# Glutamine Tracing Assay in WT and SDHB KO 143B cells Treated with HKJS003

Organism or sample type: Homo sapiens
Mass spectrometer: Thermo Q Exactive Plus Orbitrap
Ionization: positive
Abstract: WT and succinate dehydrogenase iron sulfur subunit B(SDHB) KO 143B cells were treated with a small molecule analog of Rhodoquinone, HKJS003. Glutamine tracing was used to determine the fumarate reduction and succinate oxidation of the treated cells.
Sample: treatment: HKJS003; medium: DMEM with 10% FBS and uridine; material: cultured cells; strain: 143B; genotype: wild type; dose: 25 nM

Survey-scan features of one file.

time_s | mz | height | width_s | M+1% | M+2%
278 | 114.128 | 1.1e5 | 186 | - | -
278 | 130.123 | 1.0e5 | 13 | - | -
278 | 209.104 | 7.3e4 | 27 | - | -
278 | 213.123 | 5.2e4 | 131 | - | -
278 | 144.102 | 4.0e4 | 80 | - | -
278 | 571.462 | 3.7e4 | 14 | - | -
278 | 169.097 | 3.3e4 | 20 | - | -
280 | 115.087 | 1.5e5 | 23 | - | -
280 | 220.095 | 6.9e4 | 16 | - | -
280 | 286.238 | 5.4e4 | 170 | - | -
280 | 207.018 | 4.3e4 | 136 | - | -
280 | 163.075 | 3.9e4 | 9 | - | -
280 | 708.512 | 3.7e4 | 6 | - | -
280 | 220.075 | 3.1e4 | 9 | - | -
281 | 121.084 | 2.5e5 | 4 | - | -
281 | 114.062 | 1.6e5 | 10 | - | -
281 | 138.066 | 7.2e4 | 45 | - | -
281 | 355.159 | 6.2e4 | 9 | - | -
281 | 104.037 | 4.2e4 | 85 | - | -
281 | 186.149 | 4.2e4 | 137 | - | -
281 | 220.164 | 3.1e4 | 6 | - | -
281 | 181.097 | 3.0e4 | 14 | - | -
282 | 275.075 | 1.4e5 | 17 | - | -
282 | 172.097 | 7.9e4 | 223 | - | -
282 | 114.060 | 5.9e4 | 16 | - | -
282 | 146.118 | 5.8e4 | 22 | - | -
282 | 97.992 | 4.0e4 | 10 | - | -
282 | 309.127 | 3.9e4 | 14 | - | -
284 | 100.113 | 4.6e5 | 216 | - | -
284 | 152.022 | 1.2e5 | 14 | - | -
284 | 366.152 | 8.7e4 | 12 | - | -
284 | 250.043 | 5.9e4 | 10 | - | -
284 | 183.149 | 5.8e4 | 26 | - | -
284 | 155.093 | 5.6e4 | 19 | - | -
284 | 209.154 | 5.1e4 | 206 | - | -
284 | 177.075 | 4.2e4 | 12 | - | -
284 | 177.114 | 3.3e4 | 10 | - | -
284 | 178.127 | 2.8e4 | 13 | - | -
285 | 175.087 | 2.0e5 | 13 | - | -
285 | 180.077 | 5.8e4 | 22 | - | -
285 | 154.123 | 5.7e4 | 26 | - | -
285 | 96.056 | 4.1e4 | 27 | - | -
285 | 236.165 | 3.1e4 | 14 | - | -
287 | 115.064 | 3.3e5 | 14 | - | -
287 | 215.139 | 2.6e5 | 17 | - | -
287 | 325.154 | 1.8e5 | 11 | - | -
287 | 333.177 | 5.6e4 | 12 | - | -
287 | 142.098 | 5.6e4 | 69 | - | -
287 | 132.166 | 4.0e4 | 22 | - | -
287 | 206.154 | 3.9e4 | 97 | - | -
287 | 133.064 | 3.7e4 | 35 | - | -
287 | 220.170 | 3.5e4 | 40 | - | -
287 | 167.118 | 3.4e4 | 7 | - | -
287 | 133.080 | 2.9e4 | 12 | - | -
288 | 171.077 | 2.7e5 | 17 | - | -
288 | 237.087 | 2.3e5 | 16 | - | -
288 | 291.049 | 9.8e4 | 13 | - | -
288 | 337.144 | 7.7e4 | 63 | - | -
288 | 213.149 | 6.1e4 | 87 | - | -
288 | 226.082 | 5.2e4 | 13 | - | -
288 | 182.166 | 4.2e4 | 30 | - | -
288 | 163.112 | 4.1e4 | 27 | - | -
288 | 165.067 | 3.6e4 | 16 | - | -
290 | 146.081 | 1.8e5 | 24 | - | -
290 | 261.121 | 7.2e4 | 32 | - | -
290 | 169.134 | 7.0e4 | 75 | - | -
290 | 166.017 | 6.9e4 | 13 | - | -
290 | 171.138 | 6.4e4 | 108 | - | -
290 | 421.138 | 6.3e4 | 20 | - | -
290 | 255.196 | 5.9e4 | 46 | - | -
290 | 151.087 | 5.8e4 | 30 | - | -
290 | 138.103 | 5.6e4 | 188 | - | -
290 | 320.096 | 5.6e4 | 11 | - | -
290 | 185.165 | 5.1e4 | 35 | - | -
290 | 237.196 | 4.8e4 | 22 | - | -
290 | 246.153 | 4.8e4 | 27 | - | -
291 | 120.076 | 4.2e5 | 9 | - | -
291 | 235.081 | 2.0e5 | 19 | - | -
291 | 454.120 | 1.8e5 | 14 | - | -
291 | 121.065 | 1.3e5 | 11 | - | -
291 | 221.149 | 1.0e5 | 13 | - | -
291 | 172.076 | 9.8e4 | 11 | - | -
291 | 166.065 | 9.5e4 | 17 | - | -
291 | 121.088 | 7.3e4 | 16 | - | -
291 | 744.590 | 6.8e4 | 20 | - | -
291 | 120.038 | 6.6e4 | 9 | - | -
291 | 748.614 | 6.0e4 | 10 | - | -
291 | 746.569 | 5.2e4 | 27 | - | -
291 | 297.243 | 4.8e4 | 56 | - | -
291 | 336.311 | 4.4e4 | 33 | - | -
291 | 706.538 | 4.4e4 | 9 | - | -
291 | 232.170 | 4.3e4 | 40 | - | -
291 | 238.074 | 4.3e4 | 14 | - | -
291 | 237.185 | 3.9e4 | 53 | - | -
293 | 89.055 | 1.6e5 | 11 | - | -
293 | 178.087 | 1.5e5 | 22 | - | -
293 | 236.073 | 1.4e5 | 16 | - | -
293 | 105.070 | 1.1e5 | 13 | - | -
293 | 251.055 | 8.6e4 | 19 | - | -
293 | 476.102 | 8.4e4 | 11 | - | -
293 | 409.067 | 7.2e4 | 11 | - | -
293 | 719.578 | 6.7e4 | 9 | - | -
293 | 119.086 | 5.7e4 | 26 | - | -
293 | 213.094 | 5.3e4 | 20 | - | -
293 | 184.073 | 4.7e4 | 13 | - | -
293 | 171.109 | 4.5e4 | 19 | - | -
293 | 269.248 | 4.3e4 | 22 | - | -
293 | 476.307 | 3.8e4 | 22 | - | -
294 | 91.055 | 4.1e5 | 14 | - | -
294 | 188.068 | 3.6e5 | 13 | - | -
294 | 75.100 | 3.6e5 | 24 | - | -
294 | 267.059 | 1.6e5 | 10 | - | -
294 | 244.064 | 1.4e5 | 16 | - | -
294 | 255.145 | 1.1e5 | 17 | - | -
294 | 774.636 | 1.0e5 | 13 | 44 | -
294 | 196.111 | 9.3e4 | 14 | - | -
294 | 387.085 | 7.9e4 | 13 | - | -
294 | 400.244 | 6.8e4 | 24 | - | -
294 | 404.218 | 6.7e4 | 13 | - | -
294 | 242.158 | 6.6e4 | 23 | - | -
294 | 518.214 | 6.4e4 | 11 | - | -
294 | 150.128 | 5.5e4 | 17 | - | -
294 | 219.033 | 5.4e4 | 13 | - | -
295 | 148.076 | 1.5e5 | 14 | - | -
295 | 747.609 | 1.3e5 | 19 | - | -
295 | 328.139 | 1.2e5 | 17 | - | -
295 | 758.569 | 1.2e5 | 16 | 64 | -
295 | 788.615 | 1.2e5 | 17 | - | -
295 | 102.047 | 1.2e5 | 14 | - | -
295 | 161.108 | 1.1e5 | 13 | - | -
295 | 119.073 | 1.1e5 | 16 | - | -
295 | 703.575 | 1.0e5 | 14 | - | -
295 | 193.134 | 7.5e4 | 184 | - | -
295 | 132.081 | 7.4e4 | 16 | - | -
295 | 304.059 | 7.3e4 | 17 | - | -
295 | 93.070 | 6.5e4 | 16 | - | -
295 | 209.069 | 6.3e4 | 19 | - | -
295 | 143.118 | 5.4e4 | 50 | - | -
295 | 136.065 | 5.3e4 | 11 | - | -
295 | 240.142 | 5.1e4 | 178 | - | -
295 | 478.147 | 4.8e4 | 10 | - | -
295 | 206.190 | 4.2e4 | 30 | - | -
295 | 163.123 | 3.7e4 | 35 | - | -
297 | 121.078 | 3.2e5 | 16 | - | -
297 | 166.073 | 1.5e5 | 10 | - | -
297 | 732.554 | 1.4e5 | 16 | 46 | -
297 | 397.111 | 1.2e5 | 20 | - | -
297 | 318.300 | 9.3e4 | 16 | - | -
297 | 77.039 | 8.2e4 | 14 | - | -
297 | 475.321 | 7.2e4 | 52 | - | -
297 | 445.166 | 6.5e4 | 9 | - | -
297 | 94.046 | 5.9e4 | 24 | - | -
297 | 251.185 | 4.8e4 | 9 | - | -
297 | 208.133 | 4.0e4 | 32 | - | -
297 | 162.092 | 3.8e4 | 11 | - | -
298 | 194.085 | 1.6e5 | 20 | - | -
298 | 270.109 | 8.9e4 | 19 | - | -
298 | 298.115 | 8.3e4 | 17 | - | -
298 | 213.160 | 7.1e4 | 196 | - | -
298 | 252.048 | 7.1e4 | 13 | - | -
298 | 658.511 | 5.4e4 | 45 | - | -
298 | 120.095 | 5.3e4 | 14 | - | -
298 | 192.102 | 4.9e4 | 46 | - | -
300 | 158.118 | 4.4e5 | 16 | - | -
300 | 229.155 | 2.3e5 | 17 | - | -
300 | 294.155 | 1.9e5 | 27 | - | -
300 | 167.154 | 1.5e5 | 12 | - | -
300 | 226.024 | 1.5e5 | 19 | - | -
300 | 120.069 | 6.2e4 | 14 | - | -
300 | 130.154 | 5.4e4 | 10 | - | -
300 | 782.567 | 5.4e4 | 26 | - | -
300 | 244.098 | 4.8e4 | 19 | - | -
300 | 150.078 | 4.5e4 | 171 | - | -
301 | 316.137 | 7.4e4 | 30 | - | -
301 | 123.081 | 4.9e4 | 22 | - | -
301 | 264.125 | 4.8e4 | 24 | - | -
301 | 536.374 | 4.5e4 | 24 | - | -
301 | 351.330 | 2.9e4 | 9 | - | -
303 | 154.123 | 4.7e4 | 23 | - | -
303 | 215.158 | 4.0e4 | 27 | - | -
303 | 167.118 | 3.3e4 | 13 | - | -
304 | 129.103 | 3.4e5 | 22 | - | -
304 | 113.048 | 2.4e5 | 7 | - | -
304 | 105.045 | 8.7e4 | 17 | - | -
304 | 105.111 | 8.4e4 | 29 | - | -
304 | 189.073 | 6.7e4 | 19 | - | -
304 | 151.086 | 4.5e4 | 6 | - | -
305 | 142.159 | 1.4e5 | 144 | - | -
305 | 250.043 | 8.6e4 | 13 | - | -
305 | 183.088 | 5.8e4 | 12 | - | -
305 | 324.217 | 2.9e4 | 10 | - | -
305 | 236.164 | 2.8e4 | 17 | - | -
307 | 122.072 | 1.5e5 | 199 | - | -
307 | 198.007 | 9.0e4 | 194 | - | -
307 | 74.099 | 6.5e4 | 17 | - | -
307 | 118.092 | 5.8e4 | 12 | - | -
307 | 78.956 | 3.7e4 | 10 | - | -
307 | 162.076 | 2.9e4 | 6 | - | -
308 | 164.120 | 4.0e4 | 16 | - | -
308 | 393.298 | 3.3e4 | 16 | - | -
